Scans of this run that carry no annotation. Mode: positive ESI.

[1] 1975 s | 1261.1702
1253.1593 4
1244.2631 100
1227.2711 5
1226.1586 5
1204.2198 8
846.8397 7
829.7828 11
828.8001 19
827.9858 6
815.8876 7
814.8898 18

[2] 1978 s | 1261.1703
1252.4093 6
1244.1403 25
1243.1071 100
1233.1364 5
1229.3121 6
1224.9105 9
1217.3104 5
1203.3885 7
1202.3951 5
1201.1104 7
1192.6179 8
1004.9691 6
994.9717 7
982.2822 4

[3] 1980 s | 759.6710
701.6418 100
683.6603 42
665.6300 30

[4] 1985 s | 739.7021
645.6279 100
608.6690 33
381.3832 47
364.3566 12
132.1380 4
100.1116 8

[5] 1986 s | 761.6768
761.6810 100
692.3185 3
667.6020 14
666.6052 3
495.3435 5
403.3594 7
402.3547 11
401.3503 3
386.3304 5
385.3283 7
384.3293 2
185.0756 2
184.0730 16
95.0845 2

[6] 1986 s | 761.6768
743.6017 9
703.6711 100
702.6797 28
685.6479 41
684.6739 9
667.6795 28
666.7015 6

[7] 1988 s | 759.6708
701.6407 100
683.6438 44
665.6152 30

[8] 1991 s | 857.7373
591.4414 22
441.3726 42
189.0904 15
179.1066 35
177.0907 21
175.0752 26
165.0907 100
151.0751 28

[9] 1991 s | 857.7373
839.9349 21
839.1451 4
593.6055 11
591.5589 78
590.7319 8
443.4680 20
442.1004 4
441.4175 100

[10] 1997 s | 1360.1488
1343.0405 6
1342.1702 32
1341.4354 7
1302.0847 58
1284.3199 4
873.8705 62
857.7953 100
855.8409 73
591.4306 12
589.4361 6
441.4509 5

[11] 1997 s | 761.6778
761.6813 100
716.2391 2
667.6016 15
666.6067 3
532.6408 1
495.3436 10
403.3599 6
402.3554 11
401.3524 3
386.3330 2
385.3304 6
384.3303 3
184.0731 14
97.1007 2

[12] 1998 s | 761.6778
743.5259 11
703.7107 100
702.8278 29
685.7004 42
684.8167 12
667.7069 28
666.7968 8

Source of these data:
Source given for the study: soil microbial community
Instrument: LTQ Orbitrap Velos Pro
This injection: treatment: rewetting with water to 19% gravimetric water; method: LC-MS/MS positive mode, reversed-phase lipidomics; material: arid grassland soil; time: 10 min after wet-up
Dataset: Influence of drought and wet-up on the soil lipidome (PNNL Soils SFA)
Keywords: soil lipidomics, drought, wet-up
